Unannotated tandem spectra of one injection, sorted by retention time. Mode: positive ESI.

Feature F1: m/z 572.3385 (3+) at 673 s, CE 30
# Ion m/z|Rel. Int.
237.0757|999
193.0495|617
133.0858|432
149.0233|231
177.1120|194
731.4578|118
238.0790|103
221.1385|98
281.1021|79
731.9598|68
722.9443|59
199.1254|51
194.0531|50
124.0806|48
251.6647|46
229.6516|46
723.4451|46
566.6633|42
131.0702|40
243.1517|39
369.1551|36
566.9987|35
325.1278|34
753.4693|31

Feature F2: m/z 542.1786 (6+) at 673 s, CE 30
# Ion m/z|Rel. Int.
237.0758|999
243.1514|588
265.1650|394
229.6521|347
251.6645|332
309.1911|234
283.1749|229
273.6776|218
281.1016|210
327.2013|210
536.6724|194
317.7053|192
320.5416|184
295.6906|184
353.2162|179
285.5146|170
339.7185|158
238.0799|154
635.3887|145
397.2438|142
547.3345|140
329.5424|138
687.4302|138
328.7101|133
481.6107|133
371.2278|132
270.8408|130
459.2800|128

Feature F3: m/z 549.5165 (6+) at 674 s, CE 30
# Ion m/z|Rel. Int.
243.1514|999
265.1645|715
251.6649|676
229.6522|633
295.6909|434
309.1915|431
273.6777|380
285.5156|358
283.1751|352
327.2007|341
635.3886|323
353.2173|315
305.8675|313
300.1917|309
291.1892|299
397.2435|281
335.2174|280
270.8384|276
591.3638|272
371.2279|260
256.1643|259
317.7050|255
608.3860|254
237.0754|246
652.4095|240
784.4865|236
339.7193|232
314.8677|230

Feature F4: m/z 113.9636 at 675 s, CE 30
# Ion m/z|Rel. Int.
97.4246|999
67.8466|921
67.8506|583
58.3343|222
68.9444|213
75.5780|202
52.6888|199
58.5382|197

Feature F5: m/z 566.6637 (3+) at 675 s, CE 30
# Ion m/z|Rel. Int.
237.0760|999
133.0859|756
193.0496|606
177.1122|364
149.0235|278
221.1387|179
281.1024|154
238.0789|123
124.0807|116
199.1255|102
146.0937|71
251.6647|65
243.1510|58
131.0702|58
155.0991|55
194.0529|54
229.6515|53
731.4556|51
325.1296|51
265.1655|50
273.6783|48
117.0910|48
176.0759|41
283.1753|41
369.1550|40
207.6389|39
175.0969|39
134.0892|38

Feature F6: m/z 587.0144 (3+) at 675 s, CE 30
# Ion m/z|Rel. Int.
237.0759|999
193.0496|669
133.0859|416
149.0235|266
177.1121|211
753.4720|134
238.0792|106
221.1386|98
753.9730|84
281.1021|81
194.0529|56
199.1247|55
744.9580|51
251.6649|50
124.0806|45
325.1289|45
229.6516|44
273.6779|43
775.4863|43
581.3402|40
243.1520|37
745.4604|37
581.6736|36
155.0992|33
369.1544|32
754.4753|32

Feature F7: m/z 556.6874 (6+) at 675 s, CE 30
# Ion m/z|Rel. Int.
237.0761|999
243.1515|584
265.1643|402
229.6518|305
283.1748|276
251.6647|243
281.1018|223
309.1911|217
327.2007|194
273.6785|191
243.6531|183
353.2154|158
371.2270|151
339.7177|149
238.0799|147
335.2162|145
295.6915|137
501.9598|137
317.7057|137
415.2527|135
256.1646|132
239.1491|126
679.4128|124
320.5428|122
459.2817|121
397.2427|118
608.3825|115
547.3349|113

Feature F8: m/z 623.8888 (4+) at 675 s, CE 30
# Ion m/z|Rel. Int.
177.1122|999
221.1388|552
199.1256|358
619.8830|314
243.1517|184
243.6509|173
619.6324|146
175.0967|146
623.8915|133
265.6625|133
767.4746|133
229.6525|132
205.1073|131
251.6644|129
265.1658|127
283.1751|121
620.1285|105
723.4404|94
752.7988|93
190.1195|91
287.6754|87
221.6393|78
207.6381|75
315.1981|74
752.4635|70
273.6772|68
833.5109|67
178.1154|65

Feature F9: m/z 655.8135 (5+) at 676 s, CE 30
# Ion m/z|Rel. Int.
243.1514|999
265.1646|788
283.1750|450
652.4091|441
652.8103|386
652.2126|381
327.2021|372
652.6048|359
309.1907|336
243.6532|294
229.6522|269
353.2177|255
655.8136|248
767.4675|234
415.2559|232
251.6647|226
649.2026|206
371.2285|193
294.5161|186
273.6772|185
459.2821|178
239.1484|175
305.8659|171
649.6090|155
723.4457|153
397.2437|151
295.6901|147
855.5165|145

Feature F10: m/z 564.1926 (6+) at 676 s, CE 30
# Ion m/z|Rel. Int.
243.1518|999
265.1650|769
251.6649|500
558.6873|456
283.1746|441
273.6781|414
309.1914|371
547.3307|330
353.2180|327
295.6919|320
237.0762|317
285.5157|312
327.2018|291
558.3531|273
300.1925|268
415.2544|258
317.7062|257
591.3613|249
635.3922|246
558.5239|243
561.5229|241
270.8398|241
652.4088|229
306.6974|228
291.1900|221
696.4350|217
740.4651|216
397.2434|214

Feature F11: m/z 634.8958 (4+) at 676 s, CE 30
# Ion m/z|Rel. Int.
177.1122|999
221.1386|543
630.8898|432
199.1254|328
634.8983|308
631.1411|304
630.6398|270
205.1070|196
767.4714|188
251.6647|176
243.1519|175
265.6624|173
265.1647|169
229.6519|158
175.0967|149
243.6498|148
283.1753|136
273.6781|133
723.4456|125
631.3909|120
287.6758|110
811.4926|106
309.1917|105
624.1423|97
207.6392|93
344.5489|91
782.1451|91
781.8174|86

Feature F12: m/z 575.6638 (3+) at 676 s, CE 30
# Ion m/z|Rel. Int.
133.0858|999
237.0759|912
177.1122|542
193.0495|461
221.1386|280
149.0235|201
199.1253|176
124.0806|160
238.0791|126
146.0938|121
281.1020|112
155.0989|106
243.1516|101
131.0702|86
265.1648|84
251.6644|78
168.1068|72
229.6520|65
283.1749|63
134.0892|59
175.0964|59
194.0528|46
207.6384|44
199.6266|44
327.2013|42
273.6783|41
325.1281|40
190.1200|40

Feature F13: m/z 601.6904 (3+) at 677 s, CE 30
# Ion m/z|Rel. Int.
237.0759|999
193.0497|598
133.0859|417
149.0235|222
177.1122|207
775.4849|143
238.0794|102
221.1387|99
281.1022|81
775.9852|62
199.1255|54
596.0159|53
325.1284|48
369.1545|47
194.0532|46
251.6648|45
766.9717|44
124.0806|43
229.6521|40
601.6912|39
596.3499|39
155.0991|37
776.4890|36
131.0702|35
767.4718|32
273.6783|31

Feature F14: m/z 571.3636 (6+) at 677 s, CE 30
# Ion m/z|Rel. Int.
237.0761|999
243.1515|630
265.1648|485
283.1754|282
273.6786|259
251.6646|256
281.1022|239
353.2176|215
327.2016|207
516.6363|206
309.1907|204
731.4618|196
243.6537|193
531.3115|190
566.6661|188
371.2271|177
635.3903|176
317.7043|172
525.6343|167
300.1917|162
285.5150|159
565.8529|149
325.1281|149
679.4123|147
238.0793|141
415.2537|140
568.6954|140
652.4083|138

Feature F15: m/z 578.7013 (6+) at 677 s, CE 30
# Ion m/z|Rel. Int.
243.1519|999
265.1645|748
560.4061|726
283.1753|547
251.6647|512
573.5264|466
273.6779|411
573.3613|384
353.2178|364
573.1944|356
327.2015|334
309.1908|309
285.5150|305
295.6921|294
561.4119|294
270.8396|282
415.2546|269
652.4111|251
576.0291|251
243.6519|245
547.3314|241
397.2437|239
317.7047|234
371.2275|232
300.1906|228
679.4202|216
635.3924|214
328.7119|207

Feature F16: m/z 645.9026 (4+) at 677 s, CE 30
# Ion m/z|Rel. Int.
177.1122|999
221.1387|457
645.9036|326
641.8968|309
199.1251|302
642.1453|276
193.0496|258
641.6483|217
205.1075|195
243.1520|190
243.6504|176
251.6645|175
229.6523|168
767.4739|162
811.4975|140
287.6757|134
634.9041|131
265.6629|130
273.6782|128
283.1758|115
265.1649|112
221.6381|104
207.6389|100
796.8312|95
796.4984|92
309.6889|88
642.3992|87
315.1996|85

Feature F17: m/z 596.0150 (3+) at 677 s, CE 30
# Ion m/z|Rel. Int.
237.0760|999
193.0497|510
133.0859|507
149.0235|254
177.1122|252
221.1387|138
281.1025|135
238.0791|132
199.1251|80
775.9849|57
194.0533|56
124.0807|54
251.6653|54
325.1287|48
775.4812|47
131.0705|46
155.0991|45
243.1516|45
229.6513|41
146.0937|39
273.6780|39
767.4752|35
175.0968|34
369.1544|33
265.1650|32

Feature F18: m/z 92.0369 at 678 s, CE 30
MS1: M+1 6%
# Ion m/z|Rel. Int.
67.7928|999
52.0188|563
89.0021|532
67.7967|203
79.9132|156
75.1497|141
51.5420|127
71.8609|121

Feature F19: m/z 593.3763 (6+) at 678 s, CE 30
# Ion m/z|Rel. Int.
265.1650|999
251.6652|827
283.1747|721
590.8718|622
587.8688|565
273.6788|556
353.2176|537
309.1921|499
590.7096|449
587.7065|433
588.0366|418
588.2027|397
285.5163|396
327.2007|392
679.4196|390
591.0425|379
270.8405|374
300.1914|372
314.8670|370
371.2275|345
372.2367|330
591.3645|318
415.2555|314
295.6918|296
344.2238|294
740.4661|282
397.2440|281
350.7241|280

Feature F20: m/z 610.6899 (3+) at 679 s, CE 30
# Ion m/z|Rel. Int.
237.0758|999
133.0858|717
193.0495|483
177.1121|402
221.1384|222
149.0233|209
281.1021|152
199.1254|121
243.1517|88
238.0792|86
155.0990|81
251.6647|79
797.4980|68
229.6515|66
146.0938|63
131.0702|59
175.0966|52
325.1279|48
207.6382|48
265.1639|48
194.0527|44
797.9996|44
168.1069|44
369.1552|43
273.6777|41
134.0894|38
283.1754|37
327.2015|32

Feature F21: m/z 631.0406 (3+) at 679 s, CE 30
# Ion m/z|Rel. Int.
237.0757|999
193.0495|671
133.0858|421
149.0234|230
177.1121|214
819.5111|125
221.1385|115
281.1018|101
238.0791|91
820.0129|73
631.0426|70
625.3657|66
194.0529|57
325.1287|52
625.7007|51
251.6644|46
199.1248|45
229.6517|44
810.9968|43
369.1550|42
155.0989|41
131.0703|38
243.1513|32
265.1646|31

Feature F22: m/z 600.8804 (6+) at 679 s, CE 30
# Ion m/z|Rel. Int.
265.1646|999
595.2067|761
251.6648|702
281.1019|599
598.0428|572
283.1749|548
309.1909|519
325.1284|514
327.2009|460
295.6913|441
598.2083|428
595.3720|420
353.2167|416
596.0136|377
273.6775|374
560.6606|373
723.4481|355
696.4323|331
285.5162|324
775.4894|318
652.4086|310
679.4141|301
256.1630|300
317.7046|292
339.7185|282
595.0437|280
270.8401|280
371.2273|271

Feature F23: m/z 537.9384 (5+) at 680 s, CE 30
# Ion m/z|Rel. Int.
221.1386|999
199.1255|730
193.0496|535
237.0759|508
243.1517|373
265.1657|332
281.1020|292
283.1758|224
484.3078|216
243.6510|200
205.1078|178
221.6395|149
502.3162|145
369.1563|144
251.6642|143
520.3226|139
309.1913|137
337.2530|136
325.1276|131
229.6519|129
190.1200|128
273.6767|123
635.3900|121
287.6755|120
679.4190|116
219.1232|113
371.2289|113
265.6638|112

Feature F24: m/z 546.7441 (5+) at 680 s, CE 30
# Ion m/z|Rel. Int.
221.1386|999
199.1254|578
237.0760|559
193.0497|542
281.1024|531
325.1293|372
243.1521|322
265.1647|305
369.1543|254
541.9742|230
283.1753|201
327.2020|193
198.0891|170
221.6397|168
679.4191|162
229.6516|154
190.1203|154
309.1926|121
251.6650|117
413.1828|112
243.6520|111
371.2287|111
205.1076|109
635.3943|108
273.6779|99
265.6638|90
740.4619|90
207.6391|89

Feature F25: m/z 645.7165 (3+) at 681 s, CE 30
# Ion m/z|Rel. Int.
237.0759|999
193.0496|546
133.0859|378
177.1122|211
149.0235|204
238.0794|122
221.1386|114
281.1021|114
841.5234|96
842.0258|96
640.3763|73
645.7178|64
194.0531|59
199.1252|53
325.1284|48
229.6519|46
640.0421|44
369.1548|43
251.6647|41
243.1516|41
155.0989|36
640.7100|35
634.3728|35
842.5242|35
273.6779|33
833.0110|32
207.6387|30

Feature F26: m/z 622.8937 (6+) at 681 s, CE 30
# Ion m/z|Rel. Int.
265.1649|999
620.0568|675
620.2238|668
617.2209|639
283.1755|564
309.1914|556
285.5151|488
273.6780|473
353.2172|472
371.2289|465
327.2015|450
468.2131|408
605.2958|366
617.3834|359
620.3908|318
295.6913|311
300.1908|308
397.2450|307
696.4384|299
317.7050|299
415.2539|296
339.7163|295
617.7206|288
740.4655|287
872.5455|274
635.3906|270
256.1635|269
619.8962|264

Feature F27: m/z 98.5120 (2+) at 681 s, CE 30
# Ion m/z|Rel. Int.
81.0701|999
67.8571|448
79.0546|309
113.9637|218
72.9376|186
87.0042|178
57.9353|177
55.0549|174
67.8612|168
131.9741|156
71.0497|139
88.0042|105
70.0658|88
56.0501|88
75.7284|78
102.4632|76
137.9903|69
92.0655|68
88.2925|68
56.9425|67

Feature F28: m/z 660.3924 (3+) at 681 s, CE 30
# Ion m/z|Rel. Int.
237.0759|999
193.0496|617
177.1121|218
149.0234|214
238.0793|124
281.1021|113
660.3949|105
221.1386|104
863.5366|100
864.0381|95
654.7175|73
655.0516|70
325.1287|66
194.0530|64
229.6517|56
199.1254|52
369.1548|51
864.5397|43
251.6647|42
243.1514|40
273.6779|37
155.0989|36
855.5228|32
649.0473|30
655.3868|30

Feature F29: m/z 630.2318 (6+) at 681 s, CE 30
# Ion m/z|Rel. Int.
265.1647|999
281.1023|948
625.3670|788
283.1750|614
325.1283|562
627.3940|538
309.1916|516
627.5629|500
624.5576|475
273.6774|457
327.2015|450
353.2173|443
624.7234|431
819.5138|405
575.3370|403
627.7272|329
397.2447|318
285.5158|316
295.6908|310
624.8911|300
627.8897|298
627.2335|293
270.8406|292
369.1549|282
767.4635|260
828.5197|252
317.7040|250
590.0114|239

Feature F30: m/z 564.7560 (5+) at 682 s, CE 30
# Ion m/z|Rel. Int.
221.1384|999
199.1252|737
243.1510|428
265.1644|274
283.1752|242
237.0757|187
229.6514|177
221.6399|170
327.2010|158
251.6651|146
243.6522|145
309.1918|140
679.4178|133
353.2139|128
281.1024|124
561.1502|121
371.2276|121
219.1228|113
547.3355|112
415.2554|106
207.6385|105
199.6266|104
205.1071|101
273.6776|96
635.3876|95
295.6914|88
459.2805|88
265.6632|80

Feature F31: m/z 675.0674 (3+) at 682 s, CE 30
# Ion m/z|Rel. Int.
237.0758|999
193.0495|610
149.0233|220
177.1121|204
238.0792|129
675.0673|115
281.1021|113
221.1385|110
885.5494|97
669.7270|89
886.0521|87
669.3928|63
194.0527|58
325.1285|56
199.1251|54
369.1540|49
886.5513|47
251.6648|43
229.6513|40
155.0991|38
243.1517|34
670.0618|33
663.7223|32
265.1642|32
146.0938|31

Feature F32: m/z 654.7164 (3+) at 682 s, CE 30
# Ion m/z|Rel. Int.
237.0758|999
177.1120|464
193.0494|416
221.1384|306
149.0234|186
281.1017|180
199.1251|149
243.1512|120
238.0791|107
146.0936|94
229.6517|92
251.6650|82
325.1279|80
155.0991|76
863.5366|72
168.1066|67
265.1646|60
175.0965|60
207.6386|57
190.1193|55
864.0395|49
283.1749|47
369.1544|47
273.6769|46
285.5158|41
353.2173|37
194.0527|36
221.6403|36

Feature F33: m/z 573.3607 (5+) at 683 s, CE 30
# Ion m/z|Rel. Int.
221.1387|999
199.1252|602
243.1517|398
265.1647|266
283.1750|208
251.6646|184
229.6521|168
221.6402|143
309.1909|126
327.2014|123
273.6783|123
569.9564|117
199.6270|116
281.1021|111
207.6382|110
353.2174|109
285.5164|107
219.1231|101
239.1493|96
635.3901|95
265.6645|93
270.8403|90
371.2278|90
679.4184|87
325.1294|86
415.2543|85
243.6518|83
397.2439|82

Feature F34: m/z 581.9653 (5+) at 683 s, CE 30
# Ion m/z|Rel. Int.
221.1386|999
237.0757|738
243.1518|539
281.1020|362
265.1648|315
578.7618|256
578.9609|227
325.1272|202
723.4451|195
283.1751|185
243.6524|167
251.6655|161
229.6513|160
578.5617|151
205.1078|130
327.2010|127
221.6396|123
309.1916|119
679.4139|114
199.6270|113
353.2173|111
369.1542|110
273.6782|109
295.6909|102
256.1642|100
359.2270|93
207.6389|89
239.1485|89

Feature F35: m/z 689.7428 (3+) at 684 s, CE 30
# Ion m/z|Rel. Int.
237.0757|999
193.0495|539
177.1121|237
149.0233|203
689.7435|164
281.1019|136
221.1385|118
238.0791|109
907.5635|104
908.0645|71
325.1283|67
199.1251|65
684.0693|64
684.4020|60
369.1544|53
251.6643|48
194.0529|46
229.6514|45
243.1515|44
155.0990|43
273.6778|43
265.1644|36
146.0936|35
175.0965|33
908.5637|32
283.1746|31

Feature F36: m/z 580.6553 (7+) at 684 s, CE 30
# Ion m/z|Rel. Int.
281.1017|999
325.1287|856
283.1756|598
369.1536|478
309.1907|391
353.2172|327
327.2007|315
413.1814|260
397.2435|233
371.2278|218
295.6907|218
285.5159|204
503.3091|201
635.3842|188
415.2537|184
287.1762|177
300.1917|174
282.1060|169
323.1123|154
740.4636|149
652.4143|145
459.2820|143
314.8666|141
679.4161|140
284.1774|131
354.2183|128
673.6337|125
547.3380|125

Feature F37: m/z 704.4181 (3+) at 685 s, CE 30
# Ion m/z|Rel. Int.
237.0758|999
193.0495|529
177.1120|246
149.0234|239
281.1021|165
704.4197|156
238.0791|112
221.1386|108
929.5766|89
699.0771|83
325.1287|79
930.0788|77
698.7428|68
199.1252|60
369.1545|58
194.0528|53
699.4123|42
229.6521|40
251.6649|40
243.1514|39
146.0937|39
930.5783|38
265.1643|37
693.0714|35
155.0989|31

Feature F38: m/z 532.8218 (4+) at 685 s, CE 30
# Ion m/z|Rel. Int.
237.0758|999
193.0495|851
177.1120|414
149.0233|305
221.1385|204
281.1018|201
325.1281|139
199.1252|127
369.1544|115
704.7532|109
238.0790|106
524.7781|92
194.0527|86
155.0993|76
243.1510|72
704.4218|69
413.1815|60
176.0758|59
699.0753|56
510.7843|52
361.6859|50
930.0820|49
207.6386|47
929.5737|45
168.1067|45
175.0959|45
339.6724|41
265.1647|40

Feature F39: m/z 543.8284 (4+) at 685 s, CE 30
# Ion m/z|Rel. Int.
237.0760|999
193.0496|785
177.1123|370
221.1387|214
199.1255|145
719.0931|117
238.0791|109
719.4285|103
281.1018|89
155.0991|87
243.1514|76
229.6523|69
194.0530|68
325.1283|66
719.7609|62
251.6649|58
168.1065|57
713.7476|49
283.1747|46
265.1645|45
273.6790|43
369.1533|41
635.3900|38
951.5822|38
175.0968|36
952.0947|35
221.6401|35
634.7294|34

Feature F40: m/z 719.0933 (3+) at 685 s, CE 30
# Ion m/z|Rel. Int.
237.0760|999
193.0496|532
177.1122|260
719.0945|249
281.1022|212
149.0235|191
221.1386|118
238.0794|108
713.7538|92
325.1285|92
713.4202|87
951.5899|87
199.1249|69
952.0904|68
369.1552|55
229.6519|50
714.0891|47
155.0993|43
243.1513|43
251.6647|42
194.0534|42
273.6783|39
283.1748|34
707.4159|33
176.0757|33
952.5960|32

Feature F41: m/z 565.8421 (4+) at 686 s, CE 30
# Ion m/z|Rel. Int.
237.0759|999
193.0497|834
177.1122|414
221.1385|209
199.1253|121
238.0795|116
748.7796|114
281.1022|111
748.4443|92
325.1284|83
194.0532|78
243.1518|76
229.6517|58
265.1648|57
561.5867|56
369.1554|50
749.1130|46
273.6778|46
283.1750|45
168.1068|44
664.4094|43
175.0962|41
207.6389|39
176.0756|36
664.0836|35
251.6645|34
743.1049|33
561.8372|32

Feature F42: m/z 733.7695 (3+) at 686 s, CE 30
# Ion m/z|Rel. Int.
237.0760|999
193.0497|533
733.7704|250
177.1122|234
281.1023|227
238.0794|126
325.1282|106
221.1387|106
728.4315|78
728.0941|75
974.1050|68
973.6008|65
369.1545|59
194.0530|57
728.7642|49
199.1256|46
251.6651|45
229.6521|40
722.4246|38
243.1513|38
176.0756|36
175.0965|34
273.6779|33
155.0989|31
974.6010|30
265.1651|30

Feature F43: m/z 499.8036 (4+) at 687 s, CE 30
# Ion m/z|Rel. Int.
193.0498|999
281.1021|936
177.1120|921
325.1282|632
149.0232|396
237.0760|391
369.1530|389
176.0757|360
199.1246|356
221.1398|351
280.9901|329
413.1782|315
198.0891|274
431.0068|239
368.9689|186
378.8804|169
474.0246|165
282.1046|161
146.0937|157
283.1751|153
324.9785|153
155.0992|143
178.1154|139
326.1313|134
243.1513|131
483.3172|129
393.5560|129
176.5774|128

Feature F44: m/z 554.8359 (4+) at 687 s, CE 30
# Ion m/z|Rel. Int.
237.0759|999
193.0496|681
177.1122|608
221.1384|313
281.1023|310
325.1285|197
199.1253|172
369.1550|152
243.1518|131
155.0992|127
238.0791|126
734.1045|108
176.0760|86
413.1816|82
734.4378|76
532.7969|75
733.7714|70
251.6645|67
265.1643|64
283.1759|64
546.7968|64
175.0965|62
229.6522|59
273.6776|59
194.0523|55
198.0885|53
168.1067|52
317.6586|52

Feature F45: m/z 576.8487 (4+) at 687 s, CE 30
# Ion m/z|Rel. Int.
237.0760|999
193.0496|778
177.1122|415
221.1386|229
281.1020|165
238.0793|140
325.1284|111
199.1254|109
763.4550|89
369.1544|82
194.0530|81
243.1519|78
229.6520|66
251.6644|66
572.8431|60
763.7880|57
763.1219|55
273.6779|54
283.1750|48
176.0756|48
265.1640|46
168.1067|44
684.7635|42
175.0966|42
572.5930|40
413.1822|39
573.0925|39
679.0903|38

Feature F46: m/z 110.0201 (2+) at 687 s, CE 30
# Ion m/z|Rel. Int.
67.9255|999
97.4243|570
80.4560|159
120.9937|153
98.2320|140
98.6606|137
173.1112|133
155.7959|122

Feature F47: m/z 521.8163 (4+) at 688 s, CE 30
# Ion m/z|Rel. Int.
177.1123|999
281.1021|833
193.0497|758
325.1287|553
237.0760|520
369.1547|448
221.1389|438
176.0755|413
149.0236|315
199.1254|285
198.0886|243
413.1803|236
243.1522|190
295.1478|147
154.0623|136
273.1345|134
282.1048|128
339.1729|119
486.3210|119
155.0990|117
207.6391|117
317.1595|107
326.1314|107
513.5549|105
175.0968|103
146.0938|102
255.0860|98
408.2319|96

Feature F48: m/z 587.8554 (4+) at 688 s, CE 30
# Ion m/z|Rel. Int.
237.0759|999
193.0496|683
177.1122|384
221.1387|189
281.1021|134
199.1253|121
238.0795|113
778.1309|98
194.0532|74
325.1287|70
243.1514|66
583.8485|63
777.7957|62
265.1644|58
369.1545|53
778.4626|53
583.6006|51
229.6516|47
251.6646|44
175.0968|41
273.6786|41
168.1070|40
584.1010|39
283.1757|39
176.0756|37
699.4424|37
693.7679|36
699.1046|35

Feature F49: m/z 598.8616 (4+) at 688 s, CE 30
# Ion m/z|Rel. Int.
237.0760|999
193.0496|814
177.1122|411
221.1387|227
281.1024|168
199.1254|141
238.0794|123
325.1285|108
792.8062|100
229.6521|79
243.1518|78
194.0531|78
369.1554|77
594.8570|75
251.6648|57
714.1160|57
594.6052|56
265.1650|56
595.1080|55
168.1069|53
283.1748|51
175.0966|49
792.4768|48
273.6782|45
176.0753|44
413.1812|42
221.6405|41
713.7740|41

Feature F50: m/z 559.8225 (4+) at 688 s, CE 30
# Ion m/z|Rel. Int.
237.0760|999
177.1122|813
193.0497|760
221.1387|411
281.1022|307
199.1252|290
155.0990|223
325.1285|212
238.0790|157
243.1523|154
369.1544|131
168.1070|101
265.1645|100
175.0971|88
198.0887|87
194.0532|82
283.1753|75
176.0754|69
413.1811|67
327.2017|65
178.1154|60
243.6532|53
199.6269|53
415.2540|52
353.2173|50
221.6401|47
190.1202|46
166.6071|44

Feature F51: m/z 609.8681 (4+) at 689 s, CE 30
# Ion m/z|Rel. Int.
237.0760|999
193.0497|775
177.1122|395
221.1386|177
281.1023|153
605.8644|140
238.0794|119
199.1252|101
243.1517|93
606.1141|86
325.1288|80
605.6125|80
194.0527|78
807.4802|77
369.1544|66
229.6522|64
251.6649|61
728.7914|61
265.1646|53
283.1754|48
728.4551|46
273.6784|45
175.0965|44
168.1071|42
176.0757|39
207.6383|37
723.4495|37
435.7375|37

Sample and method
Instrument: Thermo Scientific Q Exactive Plus
Accession: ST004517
